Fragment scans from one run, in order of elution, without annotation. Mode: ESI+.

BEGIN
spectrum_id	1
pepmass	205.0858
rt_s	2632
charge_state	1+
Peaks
149.099 100.0
177.112 12.8
164.006 12.1
163.134 5.3
145.107 3.3
145.907 3.0
149.955 2.5
159.207 1.5
135.027 1.3
187.233 1.1
END

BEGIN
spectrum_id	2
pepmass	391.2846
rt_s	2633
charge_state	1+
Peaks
279.223 100.0
149.031 94.3
113.155 42.5
261.049 24.2
167.070 19.1
373.441 6.8
335.330 1.8
277.906 1.3
END

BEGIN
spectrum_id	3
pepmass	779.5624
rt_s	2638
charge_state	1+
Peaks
184.065 100.0
761.709 25.9
185.055 11.1
231.074 7.6
549.620 7.1
760.759 6.7
625.610 6.3
762.780 4.3
638.711 4.2
721.665 3.5
747.641 3.2
438.280 3.0
692.629 3.0
451.406 2.8
719.167 2.4
681.742 2.4
480.475 2.3
523.491 2.3
632.768 2.2
339.355 2.1
720.558 2.1
513.401 2.1
END

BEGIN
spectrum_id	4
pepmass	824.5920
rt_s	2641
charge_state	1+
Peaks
599.626 100.0
184.087 73.7
806.733 26.4
740.741 12.6
765.740 3.3
575.741 3.1
641.753 2.9
313.333 2.3
524.482 2.2
624.728 1.8
540.488 1.6
807.855 1.6
683.741 1.6
185.030 1.5
600.466 1.5
625.626 1.4
789.775 1.4
739.876 1.2
639.563 1.0
END

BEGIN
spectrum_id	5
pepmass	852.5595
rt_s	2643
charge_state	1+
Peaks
794.608 100.0
184.037 96.4
834.715 39.6
667.663 8.3
599.790 7.9
817.750 4.3
795.359 3.7
184.823 3.3
524.484 3.2
835.618 2.7
624.591 2.7
754.752 2.7
711.672 2.3
765.685 2.1
820.800 2.1
568.471 2.1
575.619 2.0
816.762 1.9
614.584 1.9
549.654 1.8
551.448 1.4
789.781 1.4
END

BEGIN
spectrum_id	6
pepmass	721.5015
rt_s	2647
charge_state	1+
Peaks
704.686 100.0
184.086 91.0
703.865 47.2
467.518 35.8
549.685 35.8
703.245 29.4
606.770 25.8
705.661 15.4
645.799 14.8
663.638 14.1
595.692 13.2
686.733 11.2
623.727 10.0
184.963 10.0
650.237 7.8
596.731 7.4
658.933 6.9
496.547 6.3
677.710 6.0
621.894 5.9
678.734 4.9
580.726 4.8
END

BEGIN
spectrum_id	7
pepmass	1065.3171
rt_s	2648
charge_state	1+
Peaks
1047.973 100.0
1046.767 56.3
1005.528 26.7
1033.306 26.3
1007.686 24.6
784.866 21.7
1024.266 20.5
979.282 20.0
959.952 19.7
403.316 19.4
985.779 18.1
906.927 17.0
605.642 15.7
458.451 14.7
490.275 12.9
805.892 12.7
878.860 12.7
880.882 12.5
828.817 12.1
806.526 11.5
907.760 11.4
704.603 11.2
END

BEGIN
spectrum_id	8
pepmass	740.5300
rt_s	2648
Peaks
599.545 100.0
722.622 53.1
184.103 35.2
377.302 25.5
723.608 21.9
351.295 18.7
680.471 12.6
682.609 10.2
708.633 8.8
470.472 7.6
402.327 6.9
537.009 6.8
502.452 6.6
646.715 6.0
523.554 5.1
681.546 5.1
467.390 4.8
642.719 4.2
696.601 4.2
226.201 4.1
604.535 4.1
400.384 4.1
END

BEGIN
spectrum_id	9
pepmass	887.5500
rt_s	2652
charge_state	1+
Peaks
627.629 100.0
626.639 29.4
625.544 20.4
869.786 18.1
702.546 8.6
829.717 4.2
340.374 2.9
855.679 2.9
608.699 2.7
851.568 2.1
344.306 2.0
647.472 2.0
343.314 2.0
827.651 1.9
774.802 1.8
503.389 1.8
870.694 1.8
281.051 1.7
270.126 1.7
269.235 1.7
599.424 1.7
525.304 1.5
END

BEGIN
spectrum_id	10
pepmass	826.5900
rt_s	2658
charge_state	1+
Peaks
808.702 100.0
184.018 65.6
641.650 18.3
601.622 16.5
185.041 12.5
435.394 10.9
685.629 8.5
790.745 6.7
600.698 5.6
558.497 5.5
791.871 4.6
599.716 4.6
809.754 4.6
607.642 3.9
186.076 3.5
643.650 3.4
589.478 3.1
766.683 3.0
392.463 3.0
728.828 2.5
530.208 2.5
575.712 2.2
END

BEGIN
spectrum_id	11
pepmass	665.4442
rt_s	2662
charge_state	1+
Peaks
607.536 100.0
647.619 94.6
609.538 76.6
524.519 45.7
608.507 26.1
646.854 21.5
553.505 13.4
656.951 10.9
648.601 10.3
633.643 8.5
629.733 8.2
606.650 6.6
523.614 6.3
630.628 6.3
605.637 6.0
285.242 5.6
325.371 5.5
184.069 5.3
541.578 5.3
620.673 5.1
591.552 4.7
309.354 4.6
END

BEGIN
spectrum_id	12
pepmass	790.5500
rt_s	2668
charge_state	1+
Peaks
605.684 100.0
649.639 86.7
772.688 57.3
758.641 39.4
184.097 36.1
575.677 23.7
773.696 14.1
388.410 14.1
406.342 10.6
729.715 10.3
311.337 8.8
772.056 7.4
650.289 6.9
430.422 5.4
185.093 4.5
730.864 4.1
385.350 4.1
732.715 3.9
341.405 3.7
401.359 3.5
591.660 3.0
731.659 3.0
END

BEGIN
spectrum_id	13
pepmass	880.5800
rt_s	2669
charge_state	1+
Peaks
822.777 100.0
862.719 78.4
575.568 23.9
820.699 22.7
845.783 21.5
848.635 20.7
827.657 19.0
708.655 19.0
782.729 18.8
863.786 17.7
821.687 17.3
695.700 14.8
184.147 11.7
605.518 10.9
817.581 9.3
627.672 9.2
507.570 8.8
589.675 8.7
576.579 8.4
819.837 8.0
649.725 7.9
749.557 7.7
END

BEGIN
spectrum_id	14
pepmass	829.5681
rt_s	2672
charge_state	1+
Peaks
184.090 100.0
811.789 69.8
771.654 46.4
599.729 20.4
185.210 16.3
770.845 14.3
688.812 12.4
812.676 11.1
231.188 10.4
644.758 7.9
565.440 7.7
468.303 5.2
793.857 4.6
797.895 3.9
525.420 3.7
576.589 3.5
731.588 3.5
769.844 3.5
786.682 3.4
810.772 3.4
469.461 3.3
689.785 3.1
END

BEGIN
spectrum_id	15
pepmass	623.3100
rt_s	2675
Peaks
606.299 100.0
267.293 43.6
322.088 20.7
604.919 6.3
367.351 4.1
567.518 4.1
337.388 3.7
239.287 3.1
311.332 2.4
293.211 2.3
371.240 2.3
199.246 2.2
223.256 1.9
197.247 1.8
249.291 1.8
171.180 1.8
131.077 1.6
181.204 1.6
201.214 1.5
155.085 1.4
141.036 1.4
183.202 1.4
END

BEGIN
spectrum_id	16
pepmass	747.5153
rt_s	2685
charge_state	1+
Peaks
575.622 100.0
729.624 64.5
362.268 43.8
363.263 33.0
184.023 24.8
495.327 24.7
469.491 11.0
364.239 9.9
365.308 9.8
730.738 9.5
491.428 8.4
494.452 8.2
649.657 8.1
606.752 7.6
313.317 5.5
497.456 4.9
689.652 4.0
383.408 4.0
337.415 4.0
688.792 3.8
711.863 3.6
479.266 3.4
END

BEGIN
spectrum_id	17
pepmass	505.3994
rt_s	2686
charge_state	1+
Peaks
447.426 100.0
497.518 91.1
333.221 86.1
477.352 71.1
393.220 50.0
488.564 40.3
304.348 39.5
386.361 39.3
305.185 36.8
449.675 35.0
401.709 30.2
475.433 28.1
235.120 26.0
460.265 23.3
341.259 22.8
251.281 22.0
169.159 21.9
391.430 16.2
470.286 14.9
293.355 14.0
485.885 10.7
297.191 10.3
END

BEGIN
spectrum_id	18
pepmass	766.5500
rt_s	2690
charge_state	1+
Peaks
749.722 100.0
625.737 74.6
184.099 65.6
549.616 63.3
493.420 61.2
748.699 60.3
731.629 49.4
403.409 34.6
708.804 21.1
605.708 20.6
577.591 18.5
495.463 14.1
562.798 11.9
747.730 11.6
623.711 11.3
388.423 10.9
482.879 10.4
703.544 10.4
467.344 9.4
575.578 9.3
496.434 9.3
541.003 8.6
END

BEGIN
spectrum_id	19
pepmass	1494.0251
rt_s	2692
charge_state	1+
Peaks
575.685 100.0
1435.281 16.3
1477.288 14.0
1462.258 5.3
1458.258 5.1
END

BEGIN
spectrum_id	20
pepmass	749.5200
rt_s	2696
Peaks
184.084 100.0
731.634 42.0
577.707 33.9
623.655 25.3
184.996 16.3
575.741 6.7
732.569 5.4
576.529 4.5
608.645 3.3
689.815 3.3
651.812 3.2
364.318 3.1
678.746 3.1
691.718 2.5
391.293 2.1
367.210 2.1
740.645 2.0
673.798 1.9
717.587 1.8
548.898 1.7
672.703 1.6
360.752 1.6
END

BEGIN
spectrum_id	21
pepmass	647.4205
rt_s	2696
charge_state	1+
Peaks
591.360 100.0
647.422 71.4
535.297 64.2
479.234 8.8
END

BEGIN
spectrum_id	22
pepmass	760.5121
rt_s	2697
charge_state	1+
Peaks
281.012 100.0
431.181 82.9
505.193 72.7
504.583 62.3
429.220 58.4
283.113 48.0
355.143 32.9
282.099 26.5
503.389 20.2
357.072 16.1
432.715 13.0
430.203 12.4
521.126 11.1
727.546 10.2
265.165 9.6
360.261 9.5
502.688 8.6
356.121 8.2
416.196 5.9
431.921 4.6
222.160 4.5
342.197 4.0
END

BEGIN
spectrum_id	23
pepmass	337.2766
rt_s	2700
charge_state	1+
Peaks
319.325 100.0
263.276 58.5
81.101 19.9
151.199 16.2
149.169 16.0
121.140 15.3
189.208 14.8
277.314 13.9
135.128 13.8
147.193 13.2
133.176 12.8
161.202 12.8
295.349 10.1
111.087 9.5
93.106 8.9
221.242 8.0
193.250 7.9
179.229 7.5
320.292 6.1
191.224 5.3
237.281 5.2
291.285 5.2
END

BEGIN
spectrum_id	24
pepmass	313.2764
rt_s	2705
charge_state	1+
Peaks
257.291 100.0
239.240 98.1
95.119 44.1
109.077 36.3
295.256 29.2
123.140 27.0
221.252 20.6
97.115 18.0
151.088 11.8
281.350 9.8
253.271 7.7
271.263 7.0
165.128 6.5
237.261 5.7
149.150 4.5
285.355 4.4
145.143 3.6
177.229 3.5
219.241 3.5
205.084 3.1
135.158 2.8
207.145 2.8
END

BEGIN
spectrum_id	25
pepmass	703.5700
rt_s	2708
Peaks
184.088 100.0
185.052 23.5
685.666 12.2
186.049 8.6
684.609 4.7
END

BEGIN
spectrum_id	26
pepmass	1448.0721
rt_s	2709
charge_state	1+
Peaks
700.572 100.0
701.624 96.6
641.495 17.5
642.536 7.5
780.544 7.4
517.670 7.0
839.483 6.7
1416.055 4.8
1324.806 3.4
800.617 2.7
1388.928 2.3
770.843 2.3
703.953 2.1
496.468 2.1
652.688 1.9
1313.224 1.7
724.549 1.4
1322.223 1.3
1174.025 1.2
END

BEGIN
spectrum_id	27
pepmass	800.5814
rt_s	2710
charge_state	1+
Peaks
184.102 100.0
782.717 26.5
617.636 4.4
524.607 4.1
516.411 2.7
659.674 2.3
185.183 1.8
783.650 1.4
601.684 1.1
641.800 1.1
END

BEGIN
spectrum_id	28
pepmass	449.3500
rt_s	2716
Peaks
290.265 100.0
141.116 98.7
291.224 98.2
142.175 74.4
431.516 66.6
313.363 62.9
309.224 56.3
308.281 43.6
289.195 41.1
143.151 19.7
86.116 14.4
149.075 12.6
150.087 11.2
432.271 10.6
168.110 10.0
167.119 9.4
193.208 7.5
151.158 6.7
155.100 6.3
413.493 5.4
239.297 4.2
109.128 3.9
END

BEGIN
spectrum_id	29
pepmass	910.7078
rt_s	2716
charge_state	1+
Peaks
184.073 100.0
575.484 14.3
269.284 6.9
537.511 6.7
399.731 6.4
179.811 6.2
145.157 6.1
274.191 6.0
887.355 5.9
577.468 5.9
109.092 5.5
770.578 5.4
277.136 5.4
154.107 5.3
END

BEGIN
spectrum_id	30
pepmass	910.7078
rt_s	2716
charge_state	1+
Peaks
725.680 100.0
892.713 91.0
875.734 24.3
893.776 19.1
852.755 17.0
629.719 16.3
651.529 15.5
812.875 13.0
850.853 12.9
778.692 12.8
650.638 12.5
874.766 12.3
839.786 9.8
779.733 8.9
815.791 8.6
878.736 8.6
329.074 8.4
637.605 8.2
668.639 8.1
853.800 8.1
594.546 7.7
829.695 7.6
END

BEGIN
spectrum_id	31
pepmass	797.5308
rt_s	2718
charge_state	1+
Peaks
625.574 100.0
602.593 71.3
779.640 30.5
601.656 13.6
369.317 13.0
184.040 6.5
313.333 5.1
643.696 3.5
626.236 3.1
387.427 2.4
535.445 2.4
753.810 2.0
603.373 1.9
295.268 1.9
762.658 1.8
680.586 1.6
449.356 1.4
761.688 1.3
780.749 1.2
656.659 1.1
577.560 1.1
765.531 1.1
END

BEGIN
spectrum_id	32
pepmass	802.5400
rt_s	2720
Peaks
418.367 100.0
784.703 81.0
385.360 56.8
184.112 22.9
607.697 5.8
785.334 5.3
562.496 4.9
661.776 4.4
390.448 4.4
383.433 2.8
492.521 2.6
320.349 2.3
185.139 2.3
783.811 1.5
774.663 1.4
420.440 1.3
419.199 1.2
400.421 1.2
386.145 1.0
END

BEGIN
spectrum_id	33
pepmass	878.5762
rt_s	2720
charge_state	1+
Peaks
860.693 100.0
843.831 27.4
861.689 18.2
820.727 13.9
818.752 12.0
842.773 11.3
575.769 11.1
184.050 10.5
846.784 8.1
819.725 7.8
494.349 7.4
825.750 6.8
802.708 6.3
653.591 5.7
601.689 5.1
620.762 5.0
599.867 4.9
495.515 4.9
748.669 4.9
374.176 4.8
706.714 4.4
737.777 4.1
END

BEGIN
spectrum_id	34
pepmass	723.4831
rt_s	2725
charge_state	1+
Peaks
540.474 100.0
664.467 37.4
184.073 36.3
146.982 13.4
500.481 3.0
185.077 3.0
518.493 2.3
END

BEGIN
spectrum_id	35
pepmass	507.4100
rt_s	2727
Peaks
489.542 100.0
451.360 19.1
490.434 10.6
448.450 8.6
449.535 6.7
293.287 5.8
447.512 5.8
475.577 5.2
471.562 4.8
419.479 3.2
405.497 3.1
462.496 2.6
394.936 2.3
450.734 2.2
452.292 1.9
499.433 1.8
337.395 1.7
446.308 1.7
281.259 1.7
421.456 1.7
335.392 1.6
367.444 1.6
END

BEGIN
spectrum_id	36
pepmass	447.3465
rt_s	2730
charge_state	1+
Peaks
289.160 100.0
141.137 85.9
307.249 69.6
149.055 25.7
167.058 16.0
289.826 5.9
308.138 2.9
168.021 1.7
141.905 1.0
149.833 1.0
END

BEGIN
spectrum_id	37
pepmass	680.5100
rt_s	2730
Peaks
184.073 100.0
185.077 27.0
186.077 13.1
680.511 2.7
END

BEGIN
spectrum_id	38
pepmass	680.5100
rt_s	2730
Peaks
184.053 100.0
185.031 34.1
186.049 14.5
662.704 1.2
END

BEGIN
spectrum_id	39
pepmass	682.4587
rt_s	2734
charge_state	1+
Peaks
184.073 100.0
186.077 46.1
185.077 43.5
187.081 11.3
188.080 3.5
682.467 3.1
465.034 3.1
237.089 2.9
474.524 2.9
188.775 2.9
375.284 2.7
125.128 2.7
555.017 2.6
END

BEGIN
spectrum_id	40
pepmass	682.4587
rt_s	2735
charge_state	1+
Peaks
665.560 100.0
664.744 73.1
184.100 53.4
624.678 31.9
186.102 29.2
185.160 23.3
619.646 20.0
673.697 15.0
647.707 14.7
633.691 14.3
187.196 14.2
637.647 10.3
674.506 10.1
650.697 9.2
622.557 8.6
602.253 7.7
497.686 7.5
426.459 6.4
298.221 5.9
646.780 5.9
541.612 5.6
584.800 5.6
END

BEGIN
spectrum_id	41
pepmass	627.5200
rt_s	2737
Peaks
340.337 100.0
341.323 94.9
314.350 66.8
339.324 50.2
609.659 28.6
371.339 20.0
370.440 19.2
315.322 17.6
313.297 14.2
269.324 9.9
369.330 9.4
270.218 9.0
239.238 8.2
240.305 8.1
203.170 7.7
201.132 7.7
553.647 7.6
171.163 7.3
160.117 6.8
145.168 6.8
143.087 6.6
173.143 6.4
END

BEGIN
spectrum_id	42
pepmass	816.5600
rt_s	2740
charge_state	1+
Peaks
184.026 100.0
798.707 90.0
599.636 55.5
631.738 25.8
784.733 18.5
799.775 18.2
675.690 15.5
607.635 12.3
576.532 10.6
185.057 10.0
575.616 9.7
718.612 8.6
780.658 6.1
771.678 6.0
633.447 5.7
756.834 5.7
414.435 5.2
704.359 5.2
772.726 4.6
716.675 4.6
644.776 4.3
807.868 4.2
END

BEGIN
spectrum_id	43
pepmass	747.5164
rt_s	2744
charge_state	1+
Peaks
575.663 100.0
729.704 61.8
469.551 30.8
621.651 21.5
364.255 14.4
184.012 12.3
606.677 12.1
433.275 10.2
689.903 9.8
711.540 9.6
649.765 9.4
301.210 9.4
365.371 8.3
409.445 7.0
671.747 6.7
383.465 6.5
363.401 6.2
715.912 6.2
548.624 5.3
497.558 5.2
337.384 5.1
730.749 4.8
END

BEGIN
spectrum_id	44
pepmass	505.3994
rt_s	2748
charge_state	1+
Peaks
487.530 100.0
497.045 19.9
393.144 14.7
488.348 13.1
418.121 12.2
395.366 11.1
343.095 9.5
184.222 8.5
293.250 8.2
449.060 7.6
439.843 7.4
123.159 7.2
459.538 5.5
164.167 5.1
173.197 4.9
445.454 4.4
291.074 4.0
295.164 3.9
223.116 3.9
247.974 3.3
282.762 3.1
191.074 3.1
END

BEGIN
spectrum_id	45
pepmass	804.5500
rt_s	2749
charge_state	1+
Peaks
184.114 100.0
786.738 38.8
419.375 12.5
420.392 9.9
386.383 8.4
418.412 8.4
387.432 6.0
385.344 4.3
663.735 2.7
619.656 2.3
745.720 1.9
787.751 1.5
744.654 1.4
717.837 1.1
502.511 1.0
END

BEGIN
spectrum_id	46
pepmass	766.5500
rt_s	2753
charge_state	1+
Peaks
625.614 100.0
403.355 62.7
748.635 21.7
749.654 9.2
493.382 9.2
184.025 7.3
341.289 6.9
364.290 6.0
731.573 4.3
267.269 3.2
605.676 3.0
705.671 2.9
439.423 2.5
388.243 1.9
624.508 1.9
406.279 1.8
231.128 1.7
337.186 1.5
708.824 1.3
269.238 1.3
526.432 1.3
372.354 1.2
END

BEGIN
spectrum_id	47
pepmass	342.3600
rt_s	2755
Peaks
282.340 100.0
324.304 4.4
END

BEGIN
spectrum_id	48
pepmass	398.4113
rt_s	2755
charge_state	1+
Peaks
380.420 100.0
299.122 43.6
381.369 41.7
324.356 37.4
338.393 18.0
255.129 13.2
325.371 12.4
323.376 8.0
339.396 6.9
199.121 6.7
353.222 5.3
366.364 4.6
363.357 3.9
352.411 3.8
102.142 3.6
370.424 3.4
362.447 3.3
282.345 2.7
368.416 2.7
340.236 2.3
227.179 2.2
301.351 2.2
END

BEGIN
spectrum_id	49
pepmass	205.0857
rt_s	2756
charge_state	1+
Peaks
205.086 100.0
153.899 58.1
END

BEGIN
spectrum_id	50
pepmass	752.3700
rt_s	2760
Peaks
184.062 100.0
693.552 52.0
692.550 44.8
734.684 36.5
611.454 28.7
735.632 18.9
733.809 15.7
364.375 15.4
392.409 11.8
717.685 11.3
423.511 10.9
363.316 10.0
479.456 10.0
496.405 9.8
691.858 9.5
422.415 9.1
647.651 8.6
227.147 7.9
388.350 7.5
365.280 7.3
716.388 7.3
654.666 7.0
END

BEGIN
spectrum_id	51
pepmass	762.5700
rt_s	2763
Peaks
577.646 100.0
621.684 55.6
184.100 31.7
744.692 22.2
576.634 20.3
704.617 19.4
575.639 17.0
730.631 10.7
745.634 5.4
185.127 5.1
603.559 4.4
664.554 3.1
590.737 2.8
506.360 2.3
702.630 1.9
339.344 1.6
622.680 1.6
719.013 1.4
638.659 1.4
726.820 1.4
609.782 1.3
385.452 1.3
END

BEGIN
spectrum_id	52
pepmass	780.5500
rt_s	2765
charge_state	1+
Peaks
184.118 100.0
185.076 29.0
639.648 15.0
186.113 6.6
762.777 3.4
721.706 2.4
255.322 1.9
763.836 1.3
737.577 1.0
END

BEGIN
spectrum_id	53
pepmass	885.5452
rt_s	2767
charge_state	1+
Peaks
625.646 100.0
700.681 25.9
754.781 16.4
867.724 14.2
341.312 6.4
369.351 4.6
624.780 2.8
623.637 2.7
755.697 2.5
827.619 2.2
825.844 2.2
853.834 2.1
868.832 2.1
643.702 2.0
699.630 2.0
626.783 1.9
826.737 1.7
583.471 1.6
837.823 1.5
279.263 1.5
283.097 1.4
601.622 1.4
END

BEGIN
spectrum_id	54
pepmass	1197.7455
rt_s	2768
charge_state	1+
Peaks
1180.151 100.0
1139.031 96.7
744.398 37.6
1134.992 34.0
727.397 33.9
1092.640 33.4
704.717 32.1
1125.898 30.3
814.879 30.2
1154.155 26.0
547.536 25.1
1170.899 24.6
1056.973 23.4
1136.757 22.0
1138.032 21.7
1026.181 21.5
858.581 21.3
386.316 20.4
905.145 19.9
519.620 19.5
561.542 18.8
829.827 18.7
END

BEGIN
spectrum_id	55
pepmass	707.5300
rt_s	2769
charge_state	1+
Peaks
184.073 100.0
185.077 34.9
186.078 27.8
187.081 3.5
125.000 2.5
END

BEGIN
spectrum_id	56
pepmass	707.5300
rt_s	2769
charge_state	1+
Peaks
184.040 100.0
185.035 39.1
186.101 23.4
187.045 2.4
689.666 2.2
END

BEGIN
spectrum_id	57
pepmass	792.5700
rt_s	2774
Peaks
385.322 100.0
774.641 48.7
651.649 33.0
575.622 21.1
408.295 18.4
310.327 17.2
184.088 9.0
694.650 7.3
775.682 7.2
733.448 5.5
757.746 5.5
404.315 5.2
731.677 3.2
386.363 3.1
734.635 2.8
493.509 2.2
388.368 2.2
607.753 2.2
403.325 2.1
650.700 2.0
241.276 2.0
620.639 1.9
END

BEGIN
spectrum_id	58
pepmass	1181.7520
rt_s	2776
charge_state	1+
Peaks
874.789 100.0
873.872 59.2
1164.142 38.6
548.649 36.2
712.698 36.1
872.853 22.8
531.913 18.9
550.596 18.4
549.617 17.9
711.664 12.2
530.783 10.0
573.284 8.7
1150.065 7.7
1087.661 6.8
934.577 6.5
577.375 6.4
685.984 6.4
1037.653 6.3
758.507 6.0
710.637 5.4
741.830 5.3
265.306 5.0
END

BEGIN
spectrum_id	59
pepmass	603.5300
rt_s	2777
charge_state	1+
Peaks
320.305 100.0
585.592 80.1
265.254 80.0
266.231 75.1
319.297 57.5
264.231 54.2
321.288 45.3
263.188 39.9
529.575 28.2
135.163 18.8
547.622 18.4
163.153 18.1
149.070 17.5
248.235 17.0
267.304 16.8
245.252 15.9
247.236 15.7
528.694 15.7
546.505 13.3
511.623 11.6
567.617 11.5
189.164 10.9
END

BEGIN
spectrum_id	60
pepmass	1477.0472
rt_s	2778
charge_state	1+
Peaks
1459.387 100.0
959.829 94.5
678.720 70.2
726.712 66.6
705.628 61.5
694.473 59.9
728.889 59.0
772.958 54.5
786.445 50.3
1200.473 50.0
759.869 37.3
1418.310 33.7
781.702 33.3
984.700 32.8
770.767 32.6
958.785 32.2
1098.993 29.5
1442.146 29.4
798.693 28.7
1319.222 28.0
724.787 27.9
1441.128 27.8
END

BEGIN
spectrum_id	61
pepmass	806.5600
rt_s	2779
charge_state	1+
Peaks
184.056 100.0
185.077 29.7
788.802 23.4
665.586 22.8
186.098 8.7
621.584 7.7
309.302 5.3
747.651 3.9
789.703 3.2
566.517 2.8
650.658 2.7
507.479 2.7
771.866 2.5
199.239 2.4
719.646 2.3
631.685 2.1
663.539 2.1
392.382 2.0
771.118 2.0
611.735 2.0
788.119 1.9
760.791 1.7
END

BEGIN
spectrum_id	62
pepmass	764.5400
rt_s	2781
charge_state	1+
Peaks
623.627 100.0
746.595 99.6
494.394 69.8
401.344 49.8
732.699 28.2
706.691 23.2
747.609 21.7
364.303 17.6
184.026 14.1
579.685 10.6
729.748 10.6
705.709 9.4
624.580 7.6
493.782 7.5
496.497 7.2
385.412 7.0
345.292 6.7
444.366 5.1
721.717 5.0
728.603 4.9
498.496 4.0
184.926 3.8
END

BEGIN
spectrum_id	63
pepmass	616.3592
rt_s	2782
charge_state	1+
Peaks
598.658 100.0
558.527 51.7
599.686 34.6
503.571 28.4
607.738 23.2
557.686 18.9
597.889 15.8
542.686 11.1
475.565 11.0
502.765 9.0
556.628 8.3
570.339 7.9
571.514 6.9
314.353 6.5
584.638 6.4
560.471 5.7
482.303 5.2
572.629 5.2
359.231 5.1
540.475 5.0
477.687 5.0
608.675 5.0
END

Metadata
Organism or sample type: Mus musculus; MERS coronavirus
MS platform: LTQ Orbitrap Velos
Sample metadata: material: lung; time: day 2; treatment: icMERS-CoV MA1 infection, 5x10^4 pfu; strain: C57BL/6J-hDPP4; method: lipidomics LC-MS/MS positive mode, LTQ Orbitrap Velos, HSS T3; dose: 5x10^4 pfu
Project: Mouse lung lipidome response to an icMERS coronavirus MM001
Accession: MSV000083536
